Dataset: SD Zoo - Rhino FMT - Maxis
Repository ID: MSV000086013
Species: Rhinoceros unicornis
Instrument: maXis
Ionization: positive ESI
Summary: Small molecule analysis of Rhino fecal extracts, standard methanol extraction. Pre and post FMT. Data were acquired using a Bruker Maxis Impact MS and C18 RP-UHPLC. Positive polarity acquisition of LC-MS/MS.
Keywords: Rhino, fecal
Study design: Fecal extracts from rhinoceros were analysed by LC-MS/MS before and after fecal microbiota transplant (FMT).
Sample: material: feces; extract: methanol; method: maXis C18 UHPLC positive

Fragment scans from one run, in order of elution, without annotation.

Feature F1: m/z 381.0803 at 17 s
126.0592 / 7
136.0629 / 31
136.9357 / 13
138.0571 / 5
142.0884 / 5
174.9003 / 8
180.1024 / 5
180.9729 / 9
196.9525 / 10
198.9861 / 7
203.0545 / 100
206.1054 / 6
214.9614 / 11
228.9861 / 4
232.9690 / 14
256.9421 / 5
323.0404 / 5

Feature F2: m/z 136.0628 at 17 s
82.0408 / 4
92.0246 / 20
94.0426 / 9
102.9294 / 4
110.0351 / 23
118.9212 / 23
119.0364 / 100
120.0396 / 10
136.0631 / 40

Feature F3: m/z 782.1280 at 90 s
144.0818 / 100
145.0842 / 21
161.1094 / 16
162.1114 / 5
622.0289 / 22

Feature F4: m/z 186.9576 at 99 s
84.9604 / 9
89.0422 / 5
97.9926 / 6
116.0512 / 36
144.0457 / 35
162.0559 / 100

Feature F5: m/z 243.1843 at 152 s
79.0559 / 14
81.0707 / 12
84.0811 / 21
86.0959 / 9
95.0867 / 5
102.0929 / 100
103.0976 / 6
112.9919 / 5
123.1179 / 34
124.1174 / 5
128.1054 / 6
131.0028 / 5

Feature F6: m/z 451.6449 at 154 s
97.0292 / 14
130.0523 / 5
168.0675 / 5
177.0767 / 4
187.0625 / 4
196.0592 / 3
204.0886 / 100
205.0896 / 16
210.0169 / 4
242.0679 / 5

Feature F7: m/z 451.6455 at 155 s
97.0301 / 13
102.0582 / 3
168.0656 / 8
177.0795 / 5
187.0594 / 5
196.0619 / 4
204.0891 / 100
205.0894 / 14
214.0740 / 5
242.0721 / 5

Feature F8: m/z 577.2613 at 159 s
110.3244 / 6
345.4722 / 5
445.2191 / 24
577.2589 / 100

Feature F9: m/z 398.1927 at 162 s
131.0015 / 10
289.1635 / 5
291.1722 / 4
299.1512 / 4
307.1621 / 6
316.1649 / 16
317.1452 / 5
334.1758 / 39
335.1804 / 10
336.1819 / 5
352.1870 / 100
353.1899 / 22
354.2091 / 4
398.1917 / 31

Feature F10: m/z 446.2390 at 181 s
84.0833 / 5
95.0860 / 4
102.0924 / 100
103.0963 / 7
123.1184 / 29
128.1060 / 7
145.0498 / 22
184.1701 / 7
232.9374 / 4
266.0871 / 4
277.1057 / 4
353.0381 / 4
446.2371 / 63

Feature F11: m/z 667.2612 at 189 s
124.0770 / 11
140.0690 / 8
142.0865 / 47
146.0621 / 9
148.0760 / 19
164.0716 / 24
182.0828 / 61
301.1186 / 100
302.1242 / 14
313.1176 / 8
319.1279 / 34
321.1472 / 12
323.1581 / 13
327.0965 / 11
329.1488 / 8
337.1335 / 8
468.2160 / 10
623.2625 / 8

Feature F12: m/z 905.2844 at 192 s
283.1191 / 3
285.1305 / 2
722.1257 / 2
905.2855 / 100

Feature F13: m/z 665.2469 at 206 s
177.0547 / 3
190.0534 / 5
261.1239 / 11
299.1036 / 3
301.1206 / 6
303.1343 / 50
304.1414 / 9
319.1284 / 3
320.1361 / 5
321.1461 / 100
322.1478 / 17
323.1638 / 3
449.1482 / 3
484.2409 / 3
622.0251 / 5

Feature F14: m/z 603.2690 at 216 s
227.0608 / 19
245.0707 / 35
246.0744 / 4
263.0818 / 59
264.0848 / 6
415.1647 / 100
416.1684 / 21
417.1698 / 4
433.1752 / 4

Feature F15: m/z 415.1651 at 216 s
153.0235 / 4
171.0347 / 4
209.0513 / 15
227.0603 / 60
228.0635 / 8
245.0707 / 100
246.0749 / 10
263.0812 / 81
264.0865 / 5
281.0948 / 3
415.1635 / 5

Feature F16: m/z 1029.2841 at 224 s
369.0665 / 29
370.0693 / 6
387.0764 / 100
388.0800 / 20
389.0827 / 3
699.1751 / 89
700.1789 / 37
701.1815 / 8

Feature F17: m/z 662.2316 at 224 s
249.0918 / 7
267.1029 / 21
268.1066 / 5
295.0978 / 100
296.1012 / 20
313.1067 / 9

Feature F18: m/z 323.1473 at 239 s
83.0863 / 16
108.0813 / 56
126.0927 / 23
134.0971 / 10
136.0764 / 61
143.0864 / 9
150.0930 / 100
151.0945 / 14
168.1023 / 62
178.0878 / 30
196.0998 / 9
207.0349 / 10
209.0787 / 9
233.1691 / 10
264.1037 / 18
265.1111 / 32
275.1734 / 12
306.2045 / 15

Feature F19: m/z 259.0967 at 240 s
95.0501 / 16
103.0572 / 11
105.0760 / 8
120.0802 / 12
121.0673 / 26
123.0451 / 100
124.0479 / 7
131.0022 / 8
149.0602 / 38
150.0646 / 9
159.0946 / 7
165.0744 / 7
177.0697 / 8
185.0493 / 12
199.0756 / 7
205.0544 / 7
241.0768 / 16
257.0844 / 7

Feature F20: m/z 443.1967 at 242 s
136.0624 / 5
140.0719 / 4
142.0868 / 9
160.0982 / 21
177.0551 / 5
203.0601 / 6
223.0632 / 16
241.0764 / 49
242.0803 / 4
259.0865 / 89
260.0921 / 8
277.0971 / 100
278.1000 / 10
295.1075 / 9
302.1962 / 9
372.2363 / 4
441.2458 / 5
443.1969 / 7

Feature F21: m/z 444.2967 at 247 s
83.0514 / 8
101.0601 / 15
130.0879 / 10
136.0640 / 25
137.0975 / 8
142.0877 / 32
145.1032 / 7
160.0971 / 100
161.0976 / 12
177.0530 / 14
178.0602 / 9
185.1025 / 8
258.1710 / 55
259.1736 / 7
302.1961 / 8
426.2861 / 25
427.2884 / 10
442.2399 / 8

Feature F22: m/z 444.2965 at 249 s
101.0623 / 6
136.0636 / 61
137.0657 / 4
142.0866 / 19
160.0983 / 100
161.0977 / 8
230.1786 / 5
258.1688 / 10
260.1870 / 5
275.1998 / 7
291.1971 / 6
314.1994 / 5
325.1957 / 5
332.2134 / 8
372.2422 / 17
383.1683 / 5
442.2946 / 6
444.2925 / 10

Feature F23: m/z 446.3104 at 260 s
105.0689 / 4
123.0446 / 5
129.0733 / 4
133.1043 / 4
136.0631 / 100
137.0467 / 8
137.0650 / 10
140.0730 / 4
142.0870 / 10
143.0876 / 5
152.0789 / 4
156.0744 / 4
160.0584 / 4
160.0988 / 30
314.1968 / 5
332.2109 / 4
353.1271 / 4
444.2723 / 4

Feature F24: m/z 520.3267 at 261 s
121.1018 / 2
125.0588 / 3
135.0821 / 2
137.0604 / 3
137.0975 / 3
175.0261 / 3
181.0840 / 3
297.0572 / 2
319.1602 / 3
343.0889 / 6
350.2368 / 2
402.2665 / 4
420.2746 / 3
421.2766 / 4
477.1056 / 2
518.2875 / 3
518.3259 / 3
520.3282 / 100

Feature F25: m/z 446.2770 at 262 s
93.0717 / 8
121.0643 / 5
136.0631 / 100
137.0486 / 7
137.0658 / 10
142.0898 / 11
155.1096 / 7
159.0796 / 6
159.1177 / 7
160.0973 / 21
215.1398 / 6
225.0491 / 11
253.0904 / 8
260.1918 / 6
311.0715 / 6
332.2005 / 8
369.2099 / 6
446.2780 / 69

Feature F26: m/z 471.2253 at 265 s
119.0888 / 12
123.0424 / 19
158.1190 / 44
159.1202 / 19
171.0821 / 6
209.0816 / 11
237.0823 / 7
253.1472 / 7
255.0911 / 48
256.0967 / 8
273.1022 / 74
283.1257 / 6
291.1128 / 100
292.1172 / 12
469.1887 / 6
469.2470 / 10
469.2847 / 9
471.2239 / 11

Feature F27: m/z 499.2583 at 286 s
231.0912 / 3
251.0975 / 7
267.1200 / 3
269.1069 / 41
270.1115 / 7
287.1173 / 67
288.1209 / 9
305.1280 / 100
306.1323 / 15
307.1279 / 3
323.1394 / 8
499.2592 / 13

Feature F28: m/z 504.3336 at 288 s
123.0418 / 2
123.0822 / 3
137.0593 / 3
147.1169 / 4
161.1287 / 2
171.1156 / 3
175.1453 / 2
201.1312 / 2
209.0798 / 3
273.1123 / 4
275.1255 / 2
367.1853 / 2
386.2704 / 6
389.1971 / 2
404.2794 / 7
405.2845 / 3
467.2605 / 2
504.3328 / 100

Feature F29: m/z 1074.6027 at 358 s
261.1276 / 8
342.1847 / 8
461.2587 / 7
489.2570 / 11
560.3133 / 9
588.3164 / 24
589.3247 / 13
701.4084 / 11
702.4197 / 7
784.4427 / 10
848.4389 / 7
961.5258 / 27
962.5155 / 16
964.5306 / 7
1010.6185 / 10
1046.6035 / 7
1047.6083 / 7
1074.6022 / 100

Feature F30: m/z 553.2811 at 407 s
193.0855 / 2
209.0815 / 3
237.1106 / 3
293.1351 / 2
453.2656 / 2
465.2317 / 2
495.2692 / 3
522.2582 / 3
523.2714 / 18
524.2714 / 7
525.2825 / 5
526.2902 / 2
535.2691 / 3
551.2626 / 16
551.3217 / 3
551.3724 / 3
551.6459 / 2
553.2817 / 100

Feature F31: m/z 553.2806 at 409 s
123.0440 / 4
181.0858 / 4
223.0931 / 4
263.1355 / 3
277.1465 / 4
311.1494 / 3
466.2365 / 3
509.2230 / 3
522.2589 / 3
523.2664 / 13
524.2610 / 5
525.2568 / 3
533.2552 / 3
535.2721 / 6
550.3532 / 3
551.2658 / 28
551.6657 / 4
553.2802 / 100

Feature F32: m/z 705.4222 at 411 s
121.0641 / 3
123.0419 / 3
133.0868 / 4
177.1138 / 3
205.1251 / 3
209.0131 / 2
237.1185 / 2
239.0915 / 3
291.2278 / 2
387.1958 / 2
411.2147 / 3
639.8952 / 3
702.4189 / 3
703.3082 / 3
703.3751 / 3
703.4310 / 4
705.4210 / 100

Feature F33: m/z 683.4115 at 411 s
89.0637 / 2
111.1174 / 2
123.0434 / 5
133.0881 / 4
137.0587 / 3
165.0911 / 2
166.0942 / 2
208.0904 / 2
221.1355 / 2
247.2116 / 3
297.1348 / 2
381.1681 / 2
385.1790 / 2
413.1953 / 2
681.3522 / 2
681.4144 / 2
681.4685 / 3
683.4091 / 100

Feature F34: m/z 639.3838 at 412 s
133.0862 / 4
161.1320 / 3
180.0673 / 3
181.0854 / 4
197.0820 / 5
205.0822 / 3
209.0805 / 3
223.0964 / 3
226.0722 / 5
265.1089 / 3
295.1582 / 3
319.2259 / 3
327.1375 / 4
349.1985 / 3
493.2571 / 3
636.3785 / 5
637.4097 / 7
639.3843 / 100

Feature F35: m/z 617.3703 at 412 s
137.0606 / 5
247.2078 / 4
267.9443 / 5
309.9535 / 6
319.2217 / 4
331.9536 / 6
349.9590 / 4
351.9654 / 4
373.9643 / 5
393.9690 / 15
413.9816 / 10
415.9713 / 15
455.9866 / 16
475.9948 / 19
477.9901 / 24
540.0071 / 73
558.0197 / 23
617.3702 / 100

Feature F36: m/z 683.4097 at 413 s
97.0646 / 5
123.0424 / 6
137.0608 / 10
179.1003 / 4
209.0795 / 6
237.1125 / 6
253.1088 / 5
253.1446 / 7
267.1192 / 4
295.1581 / 5
311.1446 / 4
595.3792 / 4
640.8742 / 4
681.3870 / 8
683.4141 / 100

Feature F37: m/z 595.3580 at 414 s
89.0599 / 4
133.0870 / 4
209.0832 / 5
237.1121 / 5
255.1204 / 4
279.1206 / 6
293.1403 / 6
295.1566 / 6
309.1680 / 6
311.1448 / 8
319.2375 / 4
345.2471 / 5
354.2062 / 4
463.2497 / 5
483.2604 / 4
592.3470 / 4
593.3444 / 4
595.3607 / 100

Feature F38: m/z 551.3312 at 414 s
137.0585 / 4
165.0857 / 5
166.0938 / 4
181.0819 / 6
221.0833 / 4
257.1411 / 4
267.1179 / 5
291.2321 / 4
323.1475 / 5
419.2347 / 5
421.2087 / 4
438.2439 / 4
523.2737 / 8
525.2813 / 7
526.2851 / 4
549.3135 / 5
551.3317 / 100

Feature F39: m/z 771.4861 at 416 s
109.0650 / 1
123.0439 / 1
153.0905 / 1
181.0849 / 1
295.1489 / 1
329.1674 / 1
351.1793 / 1
369.1842 / 1
375.2426 / 1
489.2147 / 1
535.2279 / 1
768.5248 / 1
769.4193 / 1
771.4855 / 100

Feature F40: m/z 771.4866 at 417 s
123.0417 / 1
137.0605 / 1
209.0763 / 1
311.1480 / 1
327.1488 / 1
339.1357 / 1
467.2647 / 1
771.4854 / 100

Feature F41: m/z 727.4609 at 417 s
123.0440 / 1
137.0579 / 1
181.0844 / 1
193.0868 / 1
211.0977 / 1
221.1230 / 1
253.1032 / 1
335.1799 / 1
479.2551 / 1
641.3632 / 1
724.3734 / 1
724.5193 / 1
725.4564 / 1
725.5016 / 1
727.4591 / 100

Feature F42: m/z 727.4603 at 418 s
123.0423 / 1
123.0832 / 1
125.1006 / 1
137.0583 / 1
181.0830 / 1
193.1278 / 1
209.0793 / 1
235.1366 / 1
237.1468 / 1
255.1186 / 1
286.1331 / 1
295.1548 / 1
345.2338 / 1
355.1745 / 1
724.4004 / 1
725.3911 / 1
725.4568 / 1
727.4587 / 100

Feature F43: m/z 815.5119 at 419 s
99.0449 / 3
137.0582 / 5
193.0836 / 4
197.0805 / 4
211.0953 / 3
223.0942 / 4
813.4940 / 4
815.5135 / 100

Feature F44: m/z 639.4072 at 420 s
123.0422 / 2
209.0780 / 2
223.0934 / 1
265.1086 / 1
281.1408 / 1
295.1193 / 1
295.1537 / 1
321.2074 / 1
339.2225 / 5
340.2201 / 1
345.2362 / 1
357.2336 / 9
358.2353 / 2
373.2312 / 1
375.2394 / 3
553.2965 / 1
637.4108 / 1
639.4080 / 100

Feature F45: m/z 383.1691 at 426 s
121.0628 / 46
123.0432 / 47
137.0579 / 43
179.1028 / 22
183.0670 / 41
191.0797 / 23
193.0857 / 26
195.0983 / 52
205.0827 / 24
209.0748 / 34
237.1127 / 69
255.1206 / 52
337.2097 / 32
343.2233 / 24
355.2101 / 40
357.2291 / 39
358.2513 / 22
373.2270 / 100

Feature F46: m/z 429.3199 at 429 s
81.0724 / 5
121.1019 / 7
123.0413 / 10
131.0895 / 5
135.1189 / 5
181.0851 / 5
195.1031 / 5
209.0807 / 9
295.1573 / 5
321.2106 / 5
324.3301 / 19
325.3311 / 8
339.2217 / 11
355.2165 / 10
357.2329 / 6
367.2516 / 7
409.3509 / 6
429.3208 / 100

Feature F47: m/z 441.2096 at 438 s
81.0727 / 7
107.0870 / 9
121.1007 / 8
123.0428 / 10
145.1011 / 7
149.1328 / 15
161.1345 / 11
163.1485 / 7
175.1502 / 17
177.1649 / 100
178.1666 / 11
189.1657 / 27
191.1809 / 8
193.0854 / 6
203.1798 / 20
237.1087 / 8
251.1243 / 8
283.2617 / 7

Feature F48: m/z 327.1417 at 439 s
77.0092 / 18
95.0154 / 13
108.0932 / 16
109.0642 / 14
119.0912 / 16
123.0411 / 21
123.0840 / 23
139.0759 / 13
179.0668 / 17
183.0630 / 23
186.2226 / 100
247.2461 / 18
255.1236 / 16
267.1194 / 19
325.1618 / 16

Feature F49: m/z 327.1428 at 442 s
121.0650 / 7
123.0427 / 8
129.0707 / 7
181.0810 / 8
184.2084 / 7
186.2233 / 100
187.2263 / 10
197.0782 / 12
237.1185 / 10
255.1244 / 8

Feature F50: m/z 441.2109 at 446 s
80.9502 / 24
123.0402 / 100
137.0572 / 25
163.1119 / 39
177.1651 / 39
179.0719 / 27
181.0857 / 81
183.0662 / 24
189.1652 / 39
193.0848 / 45
195.0981 / 34
203.1805 / 30
209.0795 / 39
237.1141 / 52
251.1254 / 57
253.1388 / 27
295.1515 / 35
381.1893 / 32

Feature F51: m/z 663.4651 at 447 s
123.0423 / 7
197.0820 / 5
255.1209 / 10
293.1411 / 7
307.1562 / 8
351.1810 / 6
661.4159 / 7
663.4653 / 100

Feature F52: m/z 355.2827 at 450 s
107.0492 / 4
123.0430 / 11
123.1178 / 5
237.1080 / 6
338.3478 / 8
355.2833 / 100

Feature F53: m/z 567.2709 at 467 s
137.0590 / 32
181.0846 / 44
193.0859 / 27
209.0823 / 26
223.0934 / 24
235.0926 / 21
235.1304 / 24
237.1151 / 38
251.1267 / 32
293.1406 / 25
311.2943 / 23
313.2040 / 24
523.2720 / 100
524.2575 / 39
539.2679 / 51
540.2606 / 23
565.2512 / 24
565.3004 / 21

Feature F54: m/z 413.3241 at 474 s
97.0646 / 5
123.0419 / 15
133.1026 / 5
179.1453 / 5
183.0611 / 6
189.1639 / 5
191.1801 / 6
209.0796 / 11
223.0862 / 5
295.1978 / 5
413.3246 / 100

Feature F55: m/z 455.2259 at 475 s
97.0676 / 31
121.0620 / 100
123.0438 / 65
135.1158 / 41
137.0574 / 41
147.1182 / 40
181.0857 / 33
193.0857 / 55
196.0677 / 37
197.0802 / 75
209.0770 / 70
223.0980 / 33
237.1138 / 82
238.1177 / 32
267.1174 / 48
281.1484 / 39
295.1525 / 41
453.2344 / 42

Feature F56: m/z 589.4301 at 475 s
115.0749 / 7
123.0435 / 11
137.0566 / 8
163.0758 / 5
181.0839 / 11
193.0878 / 5
195.0971 / 5
237.1114 / 6
251.0986 / 5
253.1072 / 5
255.1196 / 9
271.1121 / 7
279.1229 / 7
295.1502 / 8
325.1613 / 9
587.2938 / 5
587.5523 / 5
589.4286 / 100

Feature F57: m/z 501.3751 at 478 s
123.0419 / 18
151.0752 / 7
177.0907 / 9
179.0715 / 9
181.0867 / 23
182.0890 / 8
195.0964 / 9
197.0771 / 7
211.0968 / 8
223.0953 / 7
235.1309 / 9
237.1103 / 22
255.1215 / 8
279.1226 / 7
295.1554 / 9
499.2413 / 9
499.3636 / 11
501.3765 / 100

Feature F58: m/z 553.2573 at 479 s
121.1026 / 4
123.0441 / 8
179.1076 / 5
181.0831 / 8
193.0855 / 5
209.0801 / 4
237.1129 / 7
249.1081 / 4
265.1046 / 5
269.1388 / 4
277.1412 / 6
307.1537 / 6
323.1493 / 4
351.1761 / 4
419.1957 / 6
551.2776 / 6
551.3733 / 7
553.2550 / 100

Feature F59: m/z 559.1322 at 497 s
123.0433 / 10
139.0725 / 5
181.0835 / 14
183.0656 / 5
195.1014 / 8
197.0809 / 10
209.0797 / 6
237.1089 / 7
251.1252 / 4
269.1340 / 4
295.1554 / 9
297.1686 / 4
301.2145 / 6
309.1628 / 4
357.0675 / 4
369.1929 / 5
557.3009 / 5
559.1313 / 100

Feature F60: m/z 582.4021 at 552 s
123.0424 / 10
137.0562 / 4
163.0751 / 4
179.0705 / 3
181.0837 / 7
184.8906 / 3
195.1010 / 5
211.0948 / 3
223.0993 / 3
237.1098 / 7
249.1166 / 3
251.1245 / 5
267.1158 / 3
293.1404 / 3
295.1478 / 7
311.1472 / 3
323.1428 / 3
582.4016 / 100

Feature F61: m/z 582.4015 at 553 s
123.0422 / 8
137.0561 / 3
165.0525 / 3
179.0717 / 3
181.0508 / 3
181.0833 / 5
195.1021 / 3
209.0765 / 3
223.0966 / 4
235.1327 / 5
237.1084 / 6
239.1256 / 3
253.1037 / 3
267.1212 / 3
295.1527 / 7
309.1729 / 3
311.1481 / 2
582.4028 / 100

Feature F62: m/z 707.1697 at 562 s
123.0418 / 3
181.0895 / 4
195.1050 / 3
197.0776 / 4
209.0828 / 5
221.1185 / 3
226.9507 / 3
237.1094 / 4
255.1213 / 4
293.1360 / 3
312.1517 / 3
329.1533 / 3
355.0761 / 3
357.0690 / 4
361.0311 / 3
387.2047 / 3
705.3703 / 3
707.1700 / 100

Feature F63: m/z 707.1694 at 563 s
123.0424 / 17
137.0580 / 15
181.0833 / 13
193.0835 / 10
197.0780 / 8
207.1003 / 7
209.0782 / 7
211.0928 / 6
212.1010 / 5
221.1193 / 6
225.0778 / 6
237.1131 / 7
255.1191 / 9
325.1625 / 7
329.1548 / 13
357.0670 / 10
385.1783 / 7
707.1683 / 100

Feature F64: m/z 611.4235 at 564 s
123.0426 / 5
137.0575 / 6
181.0859 / 6
193.0841 / 3
195.1015 / 5
197.0790 / 4
209.0805 / 3
235.1311 / 3
237.1113 / 8
255.1220 / 4
293.1334 / 3
309.1698 / 3
311.1453 / 4
323.1476 / 4
351.1812 / 3
609.3243 / 3
609.4145 / 3
611.4234 / 100

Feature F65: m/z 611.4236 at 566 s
123.0422 / 8
137.0586 / 4
181.0840 / 4
197.0815 / 4
209.0782 / 3
223.0945 / 6
237.1097 / 9
249.1112 / 4
255.1203 / 5
265.1021 / 3
293.1377 / 3
295.1523 / 3
311.1457 / 6
329.1591 / 4
351.1790 / 3
369.1814 / 2
609.3242 / 5
611.4224 / 100

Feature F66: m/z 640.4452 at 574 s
123.0429 / 4
137.0603 / 3
181.0845 / 2
193.0840 / 2
195.1010 / 3
197.0765 / 2
209.0786 / 2
237.1114 / 4
249.1127 / 2
253.1079 / 2
255.1222 / 2
295.1533 / 4
311.1492 / 3
323.1451 / 3
325.1612 / 2
335.1812 / 2
351.1765 / 2
640.4448 / 100

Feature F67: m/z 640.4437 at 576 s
123.0427 / 5
177.0869 / 2
181.0837 / 3
183.0658 / 2
195.1007 / 5
197.0792 / 3
211.0956 / 2
223.0955 / 3
237.1134 / 5
251.1260 / 2
293.1386 / 2
295.1538 / 7
311.1472 / 2
323.1475 / 2
325.1638 / 2
329.1554 / 2
381.1862 / 3
640.4448 / 100

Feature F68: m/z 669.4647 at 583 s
123.0429 / 9
137.0568 / 6
177.0887 / 3
181.0848 / 5
193.0856 / 4
195.1010 / 4
209.0810 / 4
223.0941 / 6
237.1096 / 10
251.1244 / 5
255.1224 / 4
267.1197 / 4
295.1495 / 6
311.1451 / 5
329.1562 / 4
369.1886 / 5
667.3707 / 4
669.4655 / 100

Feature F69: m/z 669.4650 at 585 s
123.0421 / 6
137.0590 / 4
179.0689 / 3
181.0846 / 3
193.0834 / 3
197.0800 / 3
209.0808 / 2
221.1147 / 3
223.0936 / 3
237.1108 / 9
267.1169 / 2
281.1382 / 2
293.1369 / 2
295.1495 / 5
311.1517 / 3
329.1589 / 3
369.1889 / 3
669.4651 / 100

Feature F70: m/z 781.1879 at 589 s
123.0431 / 18
179.0665 / 6
181.0864 / 5
193.0809 / 6
195.1026 / 6
197.0794 / 7
209.0784 / 7
216.9241 / 6
237.1128 / 6
255.1222 / 7
291.1549 / 6
309.1726 / 5
367.1758 / 9
369.1919 / 7
407.2031 / 5
425.2172 / 5
441.2039 / 6
781.1862 / 100

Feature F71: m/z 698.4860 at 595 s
123.0420 / 8
137.0594 / 5
181.0837 / 6
197.0804 / 3
211.0962 / 2
237.1082 / 4
239.0899 / 3
251.1298 / 3
255.1252 / 2
295.1551 / 5
311.1488 / 2
329.1603 / 2
355.1727 / 2
369.1902 / 6
385.1888 / 3
397.1852 / 4
425.2119 / 2
698.4872 / 100

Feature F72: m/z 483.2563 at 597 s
123.0425 / 64
177.0901 / 17
179.0695 / 30
181.0853 / 48
193.0851 / 22
195.1014 / 28
209.0789 / 25
221.1176 / 17
223.0960 / 35
235.1305 / 16
237.1115 / 100
251.1248 / 20
293.1363 / 15
295.1519 / 61
309.1693 / 15
311.1494 / 16
481.2767 / 22
483.2574 / 20

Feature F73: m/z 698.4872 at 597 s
123.0423 / 6
137.0585 / 4
181.0871 / 2
193.0866 / 3
197.0803 / 4
209.0761 / 3
211.0943 / 3
237.1122 / 5
253.1052 / 3
255.1223 / 3
267.1224 / 3
295.1546 / 5
323.1476 / 3
369.1903 / 3
381.1896 / 4
385.1862 / 3
397.1812 / 3
698.4858 / 100

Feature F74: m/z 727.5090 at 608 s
123.0432 / 8
137.0588 / 7
181.0841 / 7
193.0848 / 5
195.0984 / 4
197.0791 / 6
235.1311 / 4
237.1111 / 7
255.1205 / 7
269.1320 / 4
295.1518 / 6
323.1512 / 4
351.1792 / 5
353.1945 / 4
369.1878 / 7
385.1849 / 5
425.2170 / 4
727.5082 / 100
